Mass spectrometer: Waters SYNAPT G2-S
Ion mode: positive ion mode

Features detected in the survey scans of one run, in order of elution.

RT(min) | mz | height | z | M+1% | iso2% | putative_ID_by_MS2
2.65 | 676.416 | 2.1e3 | 1 | 64 | - |
2.65 | 820.545 | 1.6e3 | - | - | - |
2.65 | 620.390 | 1.5e3 | - | - | - |
2.71 | 580.359 | 6.0e3 | 1 | 31 | - |
2.71 | 154.098 | 3.4e3 | - | - | - |
2.71 | 636.385 | 3.2e3 | - | - | - |
2.71 | 181.170 | 1.7e3 | - | - | - |
2.71 | 650.398 | 1.7e3 | 1 | 31 | - |
2.71 | 606.374 | 1.6e3 | 1 | 42 | - |
2.79 | 464.280 | 1.5e4 | 1 | 32 | 10 |
2.79 | 150.055 | 3.6e3 | - | - | - |
2.79 | 167.082 | 2.1e3 | - | - | - |
2.79 | 577.236 | 2.0e3 | - | - | - |
2.79 | 500.301 | 1.7e3 | - | - | - |
2.85 | 169.134 | 4.6e3 | - | - | - |
2.85 | 535.324 | 1.6e3 | - | - | - |
2.85 | 143.031 | 1.6e3 | - | - | - |
2.85 | 159.008 | 1.4e3 | - | - | - |
2.93 | 606.294 | 6.0e3 | 1 | 38 | - |
2.93 | 779.149 | 3.4e3 | 1 | 73 | 61 |
2.93 | 590.319 | 2.2e3 | 1 | 37 | - |
2.93 | 518.302 | 2.0e3 | - | - | - |
2.99 | 582.293 | 6.3e3 | - | - | - |
2.99 | 137.046 | 2.0e3 | - | - | - |
3.05 | 568.338 | 4.1e4 | 1 | 34 | 12 | LPC 22:6, C30H50NO7P [M+H]+
3.13 | 544.338 | 4.6e4 | 1 | 29 | 26 | LPC 20:4, C28H50NO7P [M+H]+
3.13 | 518.293 | 2.0e3 | - | - | - |
3.19 | 566.320 | 2.8e3 | 1 | 37 | - |
3.19 | 705.129 | 2.5e3 | - | - | - |
3.19 | 583.297 | 2.3e3 | - | - | - |
3.19 | 706.131 | 2.0e3 | - | - | - |
3.19 | 707.128 | 2.0e3 | - | - | - |
3.19 | 550.328 | 1.4e3 | - | - | - |
3.27 | 520.338 | 9.8e4 | 1 | 27 | - | LPC 18:2, C26H50NO7P [M+H]+
3.27 | 524.369 | 7.9e4 | 1 | 26 | 5 | LPC 18:0, C26H54NO7P [M+H]+
3.27 | 522.353 | 6.4e4 | 1 | 28 | - |
3.27 | 184.074 | 2.9e4 | 1 | 6 | - |
3.27 | 558.294 | 1.2e4 | 1 | 33 | - |
3.27 | 562.324 | 1.0e4 | 1 | 25 | 14 |
3.27 | 542.321 | 9.2e3 | 1 | 29 | - |
3.27 | 560.308 | 7.7e3 | 1 | 30 | - |
3.27 | 385.273 | 5.3e3 | 1 | 31 | - |
3.27 | 540.247 | 2.9e3 | - | - | - |
3.27 | 362.276 | 2.2e3 | - | - | - |
3.27 | 502.327 | 2.2e3 | 1 | 44 | - |
3.27 | 506.358 | 2.0e3 | 1 | 40 | - |
3.27 | 564.246 | 1.7e3 | - | - | - |
3.27 | 584.307 | 1.6e3 | - | - | - |
3.27 | 500.272 | 1.6e3 | - | - | - |
3.33 | 502.291 | 1.2e4 | 1 | 32 | - |
3.33 | 526.291 | 9.8e3 | 1 | 30 | 14 |
3.33 | 500.292 | 3.5e3 | - | - | - |
3.33 | 226.180 | 3.3e3 | - | - | - |
3.33 | 209.154 | 2.5e3 | 1 | 19 | - |
3.33 | 337.273 | 1.8e3 | 1 | 34 | - |
3.33 | 125.000 | 1.5e3 | - | - | - |
3.41 | 496.338 | 4.6e5 | 1 | 23 | 4 |
3.41 | 534.294 | 4.2e4 | 1 | 25 | 12 |
3.41 | 518.319 | 2.2e4 | 1 | 25 | - |
3.41 | 478.328 | 9.1e3 | 1 | 30 | - |
3.41 | 104.107 | 5.8e3 | - | - | - |
3.41 | 510.353 | 4.6e3 | 1 | 26 | - |
3.41 | 497.302 | 2.7e3 | - | - | - |
3.41 | 445.226 | 2.2e3 | - | - | - |
3.41 | 459.249 | 1.5e3 | - | - | - |
3.47 | 494.322 | 1.2e4 | 1 | 27 | - |
3.47 | 515.285 | 2.6e3 | - | - | - |
3.47 | 520.276 | 1.4e3 | - | - | - |
3.53 | 130.123 | 3.1e3 | - | - | - |
3.53 | 482.359 | 1.5e3 | - | - | - |
3.61 | 482.322 | 5.4e3 | 1 | 22 | - |
3.61 | 625.516 | 2.0e3 | 1 | 43 | - |
3.61 | 126.022 | 1.9e3 | - | - | - |
3.61 | 468.307 | 1.6e3 | - | - | - |
3.67 | 627.533 | 5.9e3 | 1 | 39 | 18 |
3.67 | 480.307 | 4.5e3 | 1 | 30 | - |
3.75 | 360.361 | 5.6e3 | 1 | 29 | - |
3.75 | 436.282 | 2.4e3 | - | - | - |
3.81 | 268.104 | 5.4e4 | 1 | 12 | 2 |
3.81 | 136.062 | 4.3e4 | 1 | 6 | - | C5H6N5+
3.81 | 454.291 | 7.1e3 | 1 | 27 | - |
3.81 | 599.500 | 3.0e3 | 1 | 33 | - |
3.81 | 313.273 | 2.1e3 | 1 | 27 | - |
3.81 | 478.291 | 1.8e3 | 1 | 42 | - |
3.81 | 220.133 | 1.5e3 | - | - | - |
3.89 | 114.066 | 5.4e3 | - | - | - |
3.89 | 142.086 | 2.4e3 | - | - | - |
3.95 | 302.196 | 3.5e3 | - | - | - |
3.95 | 820.301 | 2.0e3 | - | - | - |
3.95 | 113.035 | 1.7e3 | - | - | - |
3.95 | 436.279 | 1.7e3 | - | - | - |
4.01 | 800.246 | 5.7e3 | - | - | - |
4.01 | 267.058 | 2.4e3 | - | - | - |
4.01 | 725.226 | 1.7e3 | - | - | - |
4.01 | 186.112 | 1.5e3 | - | - | - |
4.09 | 801.244 | 4.8e3 | 1 | 47 | - |
4.09 | 283.030 | 1.8e3 | - | - | - |
4.09 | 550.626 | 1.7e3 | - | - | - |
4.15 | 592.208 | 1.7e4 | 1 | 29 | 23 |
4.15 | 333.334 | 7.9e3 | - | - | - |
4.15 | 254.117 | 2.1e3 | - | - | - |
4.15 | 520.267 | 2.0e3 | - | - | - |
4.15 | 721.505 | 1.9e3 | - | - | - |
4.15 | 458.470 | 1.7e3 | - | - | - |
4.23 | 462.266 | 1.5e5 | 1 | 26 | 7 |
4.23 | 554.252 | 3.5e4 | 1 | 30 | 17 |
4.23 | 533.323 | 3.2e4 | 1 | 30 | 11 |
4.23 | 337.252 | 2.0e4 | 1 | 27 | 4 |
4.23 | 576.234 | 1.3e4 | 1 | 28 | 16 |
4.23 | 538.278 | 1.2e4 | 1 | 32 | - | C26H45NNaO7S+
4.23 | 319.241 | 1.0e4 | 1 | 26 | - |
4.23 | 560.260 | 3.0e3 | 1 | 29 | - |
4.23 | 199.148 | 2.3e3 | - | - | - |
4.23 | 227.180 | 2.0e3 | - | - | - |
4.23 | 429.238 | 1.9e3 | 1 | 32 | - |
4.23 | 536.243 | 1.9e3 | 1 | 30 | - |
4.23 | 165.070 | 1.7e3 | - | - | - |
4.23 | 514.532 | 1.7e3 | - | - | - |
4.23 | 141.070 | 1.6e3 | - | - | - |
4.29 | 480.276 | 9.3e4 | 1 | 29 | 10 | C26H42NO5S+
4.29 | 516.297 | 5.3e4 | 1 | 27 | 9 | C26H46NO7S+
4.29 | 498.286 | 4.9e4 | 1 | 30 | 10 |
4.29 | 209.132 | 7.8e3 | 1 | 17 | - |
4.29 | 227.143 | 3.3e3 | 1 | 19 | - |
4.29 | 179.085 | 1.7e3 | - | - | - |
4.29 | 213.163 | 1.7e3 | - | - | - |
4.29 | 211.148 | 1.6e3 | - | - | - |
4.29 | 413.265 | 1.5e3 | - | - | - |
4.29 | 293.226 | 1.4e3 | - | - | - |
4.37 | 128.062 | 1.9e3 | - | - | - |
4.37 | 223.148 | 1.5e3 | - | - | - |
4.43 | 652.335 | 1.2e4 | 1 | 35 | - |
4.49 | 137.046 | 5.9e5 | 1 | 5 | - |
4.49 | 119.035 | 1.4e4 | 1 | 6 | - |
4.49 | 110.035 | 1.4e4 | 1 | 6 | - |
4.49 | 183.117 | 1.9e3 | - | - | - |
4.49 | 120.019 | 1.8e3 | - | - | - |
4.49 | 705.132 | 1.7e3 | - | - | - |
4.57 | 159.028 | 3.1e3 | - | - | - |
4.57 | 212.958 | 1.5e3 | - | - | - |
4.63 | 799.245 | 7.7e3 | - | - | - |
4.63 | 160.076 | 5.0e3 | - | - | - |
4.71 | 332.330 | 3.0e4 | - | - | - |
4.71 | 175.002 | 4.7e3 | - | - | - |
4.71 | 311.039 | 3.2e3 | - | - | - |
4.71 | 118.086 | 2.1e3 | - | - | - |
4.71 | 230.248 | 2.0e3 | - | - | - |
4.77 | 240.102 | 6.3e4 | 1 | 17 | - |
4.77 | 180.032 | 2.9e3 | 1 | 10 | - |
4.85 | 260.185 | 4.5e3 | 1 | 18 | - |
4.85 | 482.283 | 1.7e3 | - | - | - |
4.96 | 446.052 | 3.7e3 | - | - | - |
4.96 | 338.049 | 3.3e3 | - | - | - |
4.96 | 499.054 | 2.2e3 | - | - | - |
4.96 | 448.049 | 2.1e3 | - | - | - |
4.96 | 341.017 | 2.0e3 | 1 | 33 | 19 |
4.96 | 501.053 | 1.9e3 | - | - | - |
4.96 | 336.052 | 1.8e3 | - | - | - |
5.04 | 758.218 | 2.2e4 | 1 | 75 | 61 |
5.04 | 832.237 | 1.5e4 | 1 | 82 | 69 |
5.04 | 377.145 | 3.4e3 | 1 | 20 | - |
5.04 | 444.055 | 3.3e3 | - | - | - |
5.04 | 340.046 | 2.2e3 | - | - | - |
5.04 | 389.267 | 1.9e3 | - | - | - |
5.04 | 371.257 | 1.4e3 | 1 | 39 | - |
5.10 | 353.247 | 5.0e3 | 1 | 19 | - |
5.18 | 415.035 | 1.8e3 | - | - | - |
5.18 | 688.197 | 1.7e3 | - | - | - |
5.24 | 304.299 | 1.6e4 | - | - | - |
5.24 | 240.268 | 1.6e3 | - | - | - |
5.32 | 208.169 | 9.4e3 | 1 | 19 | - |
5.32 | 316.211 | 8.3e3 | 1 | 22 | 5 |
5.32 | 234.963 | 2.0e3 | - | - | - |
5.32 | 666.387 | 1.5e3 | - | - | - |
5.38 | 284.331 | 2.5e3 | - | - | - |
5.38 | 175.002 | 1.7e3 | - | - | - |
5.38 | 197.006 | 1.6e3 | - | - | - |
5.44 | 188.038 | 1.8e3 | - | - | - |
5.44 | 802.251 | 1.7e3 | - | - | - |
5.44 | 112.896 | 1.6e3 | - | - | - |
5.52 | 138.055 | 6.0e3 | - | - | - |
5.52 | 308.185 | 1.5e3 | - | - | - |
5.58 | 258.279 | 1.6e3 | - | - | - |
5.66 | 439.340 | 2.9e3 | 1 | 26 | - |
5.80 | 246.170 | 2.0e4 | 1 | 15 | 3 |
5.80 | 217.104 | 2.8e3 | - | - | - |
5.80 | 187.096 | 2.6e3 | - | - | - |
5.80 | 309.217 | 1.9e3 | - | - | - |
5.85 | 355.262 | 7.0e4 | 1 | 25 | 4 |
5.85 | 373.273 | 2.7e4 | 1 | 26 | 4 |
5.85 | 426.320 | 1.4e4 | 1 | 24 | 3 | C24H44NO5+
5.85 | 447.249 | 8.7e3 | 1 | 19 | 9 |
5.85 | 431.275 | 5.9e3 | 1 | 33 | - |
5.85 | 391.283 | 3.1e3 | 1 | 23 | - |
5.85 | 319.241 | 2.2e3 | 1 | 26 | - |
5.85 | 229.155 | 2.1e3 | - | - | - |
5.91 | 169.134 | 2.8e3 | - | - | - |
5.91 | 721.503 | 2.6e3 | 1 | 50 | - |
5.91 | 802.241 | 2.1e3 | 1 | 62 | - |
5.91 | 302.196 | 1.6e3 | - | - | - |
